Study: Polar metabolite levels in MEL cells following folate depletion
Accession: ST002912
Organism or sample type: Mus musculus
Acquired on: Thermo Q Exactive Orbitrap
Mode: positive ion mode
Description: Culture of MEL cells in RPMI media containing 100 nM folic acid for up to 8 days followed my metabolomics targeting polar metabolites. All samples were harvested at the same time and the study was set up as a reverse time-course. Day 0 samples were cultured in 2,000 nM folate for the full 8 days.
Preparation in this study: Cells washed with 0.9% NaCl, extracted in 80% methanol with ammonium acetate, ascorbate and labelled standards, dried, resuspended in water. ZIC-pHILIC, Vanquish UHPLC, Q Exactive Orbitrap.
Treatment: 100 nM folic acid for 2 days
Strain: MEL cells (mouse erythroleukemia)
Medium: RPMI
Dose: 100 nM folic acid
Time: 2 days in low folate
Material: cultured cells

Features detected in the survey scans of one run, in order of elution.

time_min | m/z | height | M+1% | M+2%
11.71 | 384.080 | 6.8e4 | - | -
11.71 | 279.166 | 6.0e4 | - | -
11.77 | 340.080 | 8.4e4 | - | -
11.79 | 180.087 | 4.1e5 | - | -
11.79 | 506.993 | 2.2e5 | - | -
11.79 | 746.097 | 1.7e5 | 30 | -
11.79 | 511.947 | 1.6e5 | 21 | 18
11.79 | 257.233 | 8.1e4 | - | -
11.79 | 505.943 | 7.0e4 | - | -
11.79 | 520.100 | 6.7e4 | 11 | -
11.81 | 371.265 | 2.1e5 | 19 | -
11.81 | 290.098 | 1.7e5 | - | -
11.81 | 507.976 | 8.9e4 | 16 | -
11.81 | 530.993 | 8.7e4 | 22 | 29
11.83 | 388.030 | 2.6e5 | 9 | -
11.83 | 112.050 | 1.4e5 | - | -
11.83 | 745.201 | 8.8e4 | - | -
11.87 | 407.086 | 6.3e5 | 13 | 2
11.87 | 168.990 | 3.2e5 | - | -
11.87 | 234.077 | 2.0e5 | - | -
11.87 | 669.078 | 7.0e4 | - | -
11.89 | 310.086 | 3.7e5 | - | -
11.89 | 373.104 | 6.7e4 | 41 | -
11.91 | 146.165 | 6.8e5 | 9 | -
11.91 | 454.097 | 6.3e5 | 15 | 4
11.91 | 308.584 | 3.4e5 | - | -
11.91 | 238.038 | 3.1e5 | - | -
11.91 | 308.082 | 2.6e5 | 22 | -
11.91 | 484.116 | 1.7e5 | 20 | 5
11.91 | 399.144 | 1.3e5 | - | -
11.91 | 89.107 | 1.1e5 | - | -
11.91 | 352.054 | 9.8e4 | - | -
11.91 | 638.145 | 9.7e4 | - | -
11.91 | 150.979 | 9.5e4 | - | -
11.91 | 245.233 | 8.8e4 | - | -
11.91 | 186.136 | 7.3e4 | - | -
11.91 | 186.016 | 6.6e4 | - | -
11.95 | 651.110 | 2.1e5 | 25 | -
11.95 | 259.092 | 1.9e5 | - | -
11.95 | 657.123 | 1.2e5 | - | -
11.95 | 250.051 | 1.0e5 | - | -
11.98 | 590.089 | 6.4e5 | 16 | -
11.98 | 375.223 | 7.4e4 | - | -
12.00 | 464.097 | 7.1e4 | - | -
12.02 | 277.031 | 1.9e5 | - | -
12.02 | 294.058 | 7.1e4 | - | -
12.02 | 232.092 | 6.4e4 | - | -
12.06 | 284.196 | 5.6e5 | - | -
12.06 | 259.021 | 3.6e5 | 8 | -
12.06 | 162.076 | 2.9e5 | - | -
12.06 | 245.076 | 2.2e5 | - | -
12.06 | 188.115 | 2.0e5 | - | -
12.06 | 445.035 | 1.2e5 | - | -
12.06 | 325.043 | 7.3e4 | - | -
12.06 | 214.099 | 6.9e4 | - | -
12.06 | 542.953 | 6.0e4 | - | -
12.08 | 441.101 | 1.0e5 | - | -
12.08 | 544.902 | 6.1e4 | - | -
12.10 | 239.139 | 4.8e5 | - | -
12.10 | 243.026 | 3.4e5 | - | -
12.10 | 257.153 | 1.4e5 | - | -
12.10 | 419.036 | 9.3e4 | - | -
12.14 | 383.399 | 7.2e5 | 28 | 4
12.14 | 563.949 | 4.9e5 | 12 | -
12.14 | 225.016 | 1.9e5 | - | -
12.14 | 97.029 | 1.8e5 | - | -
12.14 | 564.998 | 1.4e5 | - | -
12.14 | 604.922 | 1.0e5 | - | -
12.14 | 569.954 | 9.5e4 | - | -
12.14 | 968.945 | 8.7e4 | - | -
12.14 | 541.982 | 8.3e4 | 22 | -
12.14 | 266.966 | 8.1e4 | - | -
12.14 | 124.041 | 6.8e4 | - | -
12.14 | 269.211 | 6.1e4 | - | -
12.16 | 536.949 | 6.5e4 | - | -
12.16 | 488.091 | 6.2e4 | - | -
12.18 | 422.036 | 4.2e5 | 13 | -
12.18 | 528.926 | 3.7e5 | 20 | -
12.18 | 824.971 | 3.6e5 | - | -
12.18 | 846.940 | 3.2e5 | 23 | -
12.18 | 405.009 | 1.9e5 | - | -
12.18 | 522.922 | 1.6e5 | 17 | -
12.18 | 97.027 | 1.6e5 | - | -
12.18 | 416.985 | 1.5e5 | - | -
12.18 | 403.999 | 1.4e5 | - | -
12.18 | 340.019 | 1.3e5 | - | -
12.18 | 419.976 | 1.2e5 | - | -
12.18 | 680.998 | 1.2e5 | - | -
12.18 | 127.039 | 1.1e5 | - | -
12.18 | 277.199 | 1.1e5 | - | -
12.18 | 990.913 | 9.3e4 | - | -
12.18 | 141.051 | 8.1e4 | - | -
12.18 | 540.933 | 7.9e4 | - | -
12.18 | 434.996 | 7.8e4 | - | -
12.18 | 530.033 | 7.2e4 | - | -
12.18 | 253.102 | 7.0e4 | - | -
12.18 | 98.984 | 6.5e4 | - | -
12.20 | 439.939 | 1.7e5 | 11 | 8
12.20 | 338.039 | 7.6e4 | - | -
12.20 | 456.965 | 7.1e4 | - | -
12.22 | 621.938 | 1.7e5 | - | -
12.22 | 358.029 | 1.6e5 | - | -
12.22 | 176.995 | 1.5e5 | - | -
12.22 | 227.175 | 7.4e4 | - | -
12.22 | 386.061 | 7.1e4 | - | -
12.24 | 417.970 | 3.6e5 | 8 | -
12.26 | 292.982 | 5.2e5 | 7 | -
12.26 | 698.971 | 2.8e5 | 33 | -
12.26 | 314.963 | 1.3e5 | - | -
12.26 | 202.997 | 1.1e5 | - | -
12.26 | 313.034 | 1.1e5 | - | -
12.26 | 218.974 | 9.7e4 | - | -
12.26 | 353.997 | 9.2e4 | - | -
12.26 | 400.970 | 7.0e4 | - | -
12.26 | 158.117 | 6.7e4 | - | -
12.27 | 362.985 | 3.7e5 | 9 | -
12.27 | 272.007 | 2.4e5 | 11 | -
12.27 | 312.971 | 1.1e5 | - | -
12.27 | 365.049 | 7.9e4 | - | -
12.29 | 274.040 | 4.7e5 | 15 | 14
12.29 | 193.034 | 1.8e5 | - | -
12.29 | 230.990 | 1.5e5 | - | -
12.29 | 175.024 | 1.4e5 | - | -
12.29 | 407.030 | 1.3e5 | 25 | -
12.29 | 372.238 | 1.3e5 | 24 | -
12.29 | 147.029 | 1.2e5 | - | -
12.29 | 139.002 | 1.2e5 | - | -
12.29 | 554.999 | 1.2e5 | - | -
12.29 | 360.068 | 1.1e5 | - | -
12.29 | 155.107 | 6.5e4 | - | -
12.29 | 289.980 | 6.4e4 | - | -
12.29 | 356.243 | 6.0e4 | - | -
12.33 | 278.012 | 1.6e5 | - | -
12.33 | 301.043 | 6.8e4 | - | -
12.35 | 384.077 | 6.8e4 | - | -
12.37 | 276.195 | 5.2e5 | - | -
12.37 | 172.133 | 3.4e5 | - | -
12.37 | 364.202 | 2.2e5 | 39 | -
12.37 | 186.149 | 1.0e5 | - | -
12.37 | 289.248 | 9.9e4 | - | -
12.37 | 392.995 | 8.5e4 | - | -
12.37 | 236.998 | 8.0e4 | - | -
12.37 | 198.112 | 7.4e4 | - | -
12.39 | 371.013 | 7.9e5 | 8 | 3
12.41 | 339.264 | 3.0e5 | - | -
12.41 | 464.081 | 1.7e5 | 17 | -
12.41 | 697.987 | 8.2e4 | - | -
12.45 | 606.084 | 6.2e5 | 19 | -
12.45 | 522.988 | 4.1e5 | 17 | 9
12.45 | 404.025 | 2.9e5 | 10 | -
12.45 | 546.987 | 2.3e5 | - | -
12.45 | 521.938 | 1.8e5 | - | -
12.45 | 212.164 | 7.0e4 | - | -
12.49 | 128.107 | 3.6e5 | - | -
12.49 | 214.647 | 1.7e5 | 24 | -
12.49 | 112.051 | 1.4e5 | - | -
12.53 | 527.942 | 2.2e5 | - | -
12.53 | 158.173 | 1.1e5 | - | -
12.53 | 744.861 | 1.0e5 | - | -
12.57 | 185.128 | 2.2e5 | 22 | -
12.57 | 170.096 | 1.5e5 | - | -
12.58 | 340.054 | 6.0e4 | - | -
12.61 | 369.249 | 7.9e5 | 18 | 3
12.64 | 116.071 | 8.0e5 | 6 | -
12.64 | 133.097 | 5.5e5 | - | -
12.64 | 179.128 | 2.8e5 | - | -
12.64 | 202.647 | 2.3e5 | - | -
12.64 | 115.087 | 1.9e5 | - | -
12.64 | 744.770 | 1.2e5 | - | -
12.64 | 744.679 | 1.1e5 | - | -
12.64 | 247.166 | 1.0e5 | - | -
12.68 | 407.985 | 2.7e5 | - | -
12.68 | 412.941 | 2.3e5 | - | -
12.68 | 744.589 | 9.9e4 | - | -
12.68 | 404.286 | 9.4e4 | 21 | -
12.72 | 453.955 | 3.3e5 | 21 | -
12.72 | 424.102 | 1.1e5 | 19 | -
12.72 | 213.016 | 1.1e5 | - | -
12.72 | 412.928 | 6.3e4 | - | -
12.76 | 274.971 | 1.3e5 | - | -
12.76 | 97.028 | 1.3e5 | - | -
12.76 | 230.042 | 1.0e5 | - | -
12.76 | 391.962 | 9.3e4 | - | -
12.88 | 189.135 | 1.8e5 | - | -
12.88 | 988.762 | 1.0e5 | - | -
12.88 | 89.107 | 7.7e4 | - | -
12.88 | 330.073 | 7.4e4 | - | -
12.92 | 144.102 | 7.1e5 | 7 | -
12.92 | 146.165 | 5.4e5 | 8 | -
12.92 | 340.063 | 3.3e5 | 11 | 9
12.96 | 243.157 | 2.9e5 | 21 | -
12.96 | 328.057 | 2.0e5 | 11 | -
12.96 | 234.077 | 8.2e4 | - | -
13.00 | 526.997 | 1.8e5 | 14 | -
13.00 | 548.967 | 1.7e5 | - | -
13.09 | 372.035 | 1.3e5 | 9 | 8
13.09 | 442.085 | 1.1e5 | - | -
13.09 | 321.912 | 8.2e4 | - | -
13.09 | 585.959 | 6.8e4 | - | -
13.11 | 586.993 | 4.0e5 | 28 | 17
13.11 | 598.068 | 3.7e5 | 16 | -
13.11 | 405.009 | 3.3e5 | 9 | -
13.11 | 562.993 | 3.0e5 | 12 | -
13.11 | 561.944 | 2.4e5 | 14 | -
13.11 | 567.947 | 1.7e5 | 25 | 26
13.11 | 152.057 | 1.0e5 | - | -
13.11 | 422.036 | 9.7e4 | - | -
13.11 | 581.004 | 7.1e4 | - | -
13.11 | 603.024 | 6.4e4 | - | -
13.16 | 583.926 | 7.7e4 | - | -
13.16 | 364.065 | 7.5e4 | - | -
13.16 | 444.031 | 2.4e5 | 12 | -
13.18 | 257.153 | 1.3e5 | - | -
13.18 | 258.110 | 8.4e4 | - | -
13.18 | 659.979 | 7.1e4 | - | -
13.18 | 127.061 | 6.3e4 | - | -
13.21 | 247.093 | 9.0e4 | - | -
13.28 | 477.063 | 4.0e5 | - | -
13.31 | 714.893 | 7.2e5 | - | -
13.31 | 714.476 | 5.8e5 | 168 | -
13.31 | 779.700 | 4.3e5 | - | -
13.31 | 714.976 | 4.1e5 | - | -
13.31 | 779.427 | 3.7e5 | - | -
13.31 | 714.392 | 2.3e5 | - | -
13.31 | 779.882 | 2.2e5 | - | -
13.31 | 857.268 | 1.4e5 | - | -
13.31 | 857.669 | 1.2e5 | - | -
13.31 | 659.670 | 1.2e5 | - | -
13.31 | 499.046 | 1.1e5 | - | -
13.31 | 151.096 | 7.2e4 | - | -
13.31 | 713.471 | 6.4e4 | - | -
13.31 | 237.196 | 6.2e4 | - | -
13.33 | 952.519 | 1.0e5 | - | -
13.36 | 715.059 | 2.7e5 | - | -
13.36 | 857.569 | 1.3e5 | - | -
13.36 | 857.770 | 9.6e4 | - | -
13.36 | 857.168 | 8.5e4 | - | -
13.38 | 779.518 | 4.4e5 | - | -
13.38 | 857.368 | 1.7e5 | - | -
13.43 | 779.336 | 2.9e5 | - | -
13.46 | 255.097 | 6.9e5 | - | -
13.46 | 779.791 | 3.8e5 | - | -
13.46 | 167.154 | 2.3e5 | - | -
13.46 | 659.747 | 2.0e5 | - | -
13.46 | 715.143 | 2.0e5 | - | -
13.46 | 659.825 | 1.8e5 | - | -
13.46 | 659.902 | 1.5e5 | - | -
13.46 | 709.970 | 6.1e4 | - | -
13.48 | 779.245 | 1.0e5 | - | -
13.48 | 715.227 | 8.6e4 | - | -
13.48 | 660.056 | 8.0e4 | - | -
13.53 | 217.191 | 8.1e4 | - | -
13.53 | 793.695 | 7.4e4 | - | -
13.56 | 779.609 | 4.8e5 | - | -
13.56 | 857.469 | 1.7e5 | - | -
13.56 | 779.973 | 1.3e5 | - | -
13.56 | 991.617 | 1.1e5 | - | -
13.56 | 171.186 | 8.1e4 | - | -
13.56 | 952.631 | 7.8e4 | - | -
13.56 | 933.522 | 6.7e4 | - | -
13.56 | 714.309 | 6.3e4 | - | -
13.58 | 991.867 | 1.2e5 | - | -
13.58 | 835.205 | 1.1e5 | - | -
13.58 | 835.309 | 9.6e4 | - | -
13.58 | 933.169 | 8.9e4 | - | -
13.58 | 256.101 | 7.7e4 | - | -
13.58 | 952.742 | 7.1e4 | - | -
13.58 | 780.064 | 6.7e4 | - | -
13.61 | 835.257 | 1.0e5 | - | -
13.63 | 933.464 | 1.4e5 | - | -
13.63 | 713.390 | 5.9e4 | - | -
13.66 | 793.493 | 7.0e4 | - | -
13.66 | 991.553 | 7.0e4 | - | -
13.66 | 103.955 | 6.3e4 | - | -
13.68 | 793.545 | 1.7e5 | - | -
13.68 | 212.212 | 1.4e5 | - | -
13.68 | 933.346 | 1.2e5 | - | -
13.68 | 881.548 | 8.7e4 | - | -
13.68 | 793.745 | 7.8e4 | - | -
13.71 | 128.071 | 1.2e5 | - | -
13.71 | 218.186 | 9.7e4 | - | -
13.71 | 84.081 | 9.7e4 | - | -
13.71 | 793.694 | 9.1e4 | - | -
13.71 | 216.632 | 9.1e4 | - | -
13.71 | 857.770 | 6.7e4 | - | -
13.71 | 198.001 | 6.1e4 | - | -
13.73 | 137.103 | 7.7e5 | - | -
13.73 | 130.086 | 6.4e5 | - | -
13.73 | 933.404 | 1.6e5 | - | -
13.73 | 991.744 | 8.0e4 | - | -
13.73 | 835.312 | 6.3e4 | - | -
13.76 | 933.286 | 1.2e5 | - | -
13.76 | 991.369 | 7.4e4 | 120 | -
13.78 | 881.604 | 9.5e4 | - | -
13.81 | 835.364 | 1.4e5 | - | -
13.81 | 933.582 | 1.1e5 | - | -
13.81 | 793.646 | 1.1e5 | - | -
13.81 | 793.345 | 1.0e5 | - | -
13.81 | 90.095 | 8.4e4 | - | -
13.81 | 659.902 | 6.0e4 | - | -
13.81 | 129.102 | 5.9e4 | - | -
13.83 | 154.124 | 1.7e5 | - | -
13.83 | 197.017 | 7.7e4 | - | -
13.83 | 991.993 | 7.1e4 | - | -
13.86 | 933.463 | 1.3e5 | - | -
13.86 | 793.493 | 1.2e5 | - | -
13.86 | 933.524 | 1.2e5 | - | -
13.86 | 164.067 | 1.2e5 | - | -
13.86 | 835.153 | 9.4e4 | - | -
13.86 | 793.744 | 8.2e4 | - | -
13.88 | 991.553 | 1.1e5 | - | -
13.91 | 793.394 | 1.1e5 | - | -
13.96 | 184.181 | 4.1e5 | - | -
13.96 | 933.288 | 1.5e5 | - | -
13.96 | 991.618 | 9.1e4 | - | -
13.98 | 210.196 | 1.9e5 | - | -
13.98 | 793.593 | 1.4e5 | - | -
13.98 | 991.739 | 1.1e5 | - | -
13.98 | 835.258 | 9.0e4 | - | -
13.98 | 793.443 | 8.9e4 | - | -
14.01 | 141.139 | 1.7e5 | - | -
14.06 | 857.670 | 6.6e4 | - | -
14.11 | 144.927 | 7.2e4 | - | -
14.11 | 124.041 | 6.2e4 | - | -
14.11 | 202.922 | 6.0e4 | - | -
14.13 | 70.065 | 2.3e5 | - | -
14.13 | 835.101 | 7.9e4 | - | -
14.16 | 162.929 | 8.1e4 | - | -
14.16 | 256.175 | 7.7e4 | - | -
14.16 | 779.244 | 7.2e4 | - | -
14.18 | 933.345 | 1.7e5 | - | -
14.18 | 793.492 | 1.2e5 | - | -
14.21 | 144.138 | 7.1e4 | - | -
14.23 | 175.110 | 8.1e5 | - | -
14.23 | 70.065 | 4.3e5 | - | -
14.23 | 175.107 | 2.8e5 | - | -
14.23 | 91.743 | 8.0e4 | - | -
14.25 | 175.056 | 2.2e5 | - | -
14.25 | 245.233 | 1.9e5 | - | -
14.28 | 175.042 | 1.7e5 | - | -
14.28 | 235.057 | 9.4e4 | - | -
14.28 | 198.104 | 8.4e4 | - | -
14.28 | 90.055 | 6.6e4 | - | -
14.28 | 387.176 | 6.2e4 | - | -
14.30 | 175.125 | 6.7e5 | - | -
14.30 | 174.088 | 2.6e5 | - | -
14.30 | 175.058 | 2.6e5 | - | -
14.30 | 175.132 | 1.6e5 | - | -
14.30 | 175.135 | 1.5e5 | - | -
14.30 | 157.108 | 1.4e5 | - | -
14.30 | 580.955 | 9.8e4 | - | -
14.30 | 213.066 | 6.4e4 | - | -
14.30 | 87.079 | 6.0e4 | - | -
14.33 | 70.065 | 5.6e5 | - | -
14.33 | 292.197 | 1.0e5 | - | -
14.33 | 87.092 | 9.5e4 | - | -
14.33 | 179.090 | 8.1e4 | - | -
14.33 | 372.216 | 6.9e4 | - | -
14.33 | 178.126 | 6.3e4 | - | -
14.35 | 112.087 | 7.8e5 | - | -
14.35 | 219.109 | 6.2e5 | 12 | -
14.35 | 386.206 | 5.7e5 | 16 | -
14.35 | 158.092 | 5.0e5 | - | -
14.35 | 173.103 | 4.6e5 | - | -
14.35 | 116.071 | 4.1e5 | - | -
14.35 | 219.083 | 3.9e5 | - | -
14.35 | 129.113 | 3.1e5 | - | -
14.35 | 238.115 | 2.0e5 | - | -
14.35 | 393.194 | 2.0e5 | 19 | -
14.35 | 148.108 | 1.9e5 | - | -
14.35 | 184.130 | 1.4e5 | - | -
14.35 | 128.082 | 1.1e5 | - | -
14.35 | 207.109 | 1.0e5 | - | -
14.35 | 247.176 | 9.5e4 | - | -
14.35 | 235.098 | 8.3e4 | - | -
14.35 | 253.096 | 8.0e4 | - | -
14.35 | 241.065 | 6.9e4 | - | -
14.35 | 116.107 | 6.5e4 | - | -
14.35 | 396.214 | 6.0e4 | - | -
14.35 | 558.986 | 6.0e4 | - | -
14.38 | 371.212 | 5.8e5 | - | -
14.38 | 145.108 | 4.2e5 | - | -
14.38 | 138.105 | 4.0e5 | - | -
14.38 | 714.892 | 3.3e5 | - | -
14.38 | 359.238 | 2.3e5 | - | -
14.38 | 428.036 | 2.1e5 | - | -
14.38 | 213.075 | 1.6e5 | - | -
14.38 | 715.060 | 1.5e5 | - | -
14.38 | 186.196 | 1.2e5 | - | -
14.38 | 313.075 | 6.4e4 | - | -
14.38 | 179.990 | 6.2e4 | - | -
14.40 | 175.132 | 2.4e5 | - | -
14.40 | 213.066 | 8.0e4 | - | -
14.40 | 381.220 | 7.9e4 | - | -
14.40 | 415.176 | 5.9e4 | - | -
14.42 | 235.056 | 7.2e4 | - | -
14.45 | 70.065 | 5.5e5 | - | -
14.45 | 184.124 | 4.5e5 | - | -
14.45 | 203.223 | 2.4e5 | - | -
14.45 | 175.182 | 2.0e5 | - | -
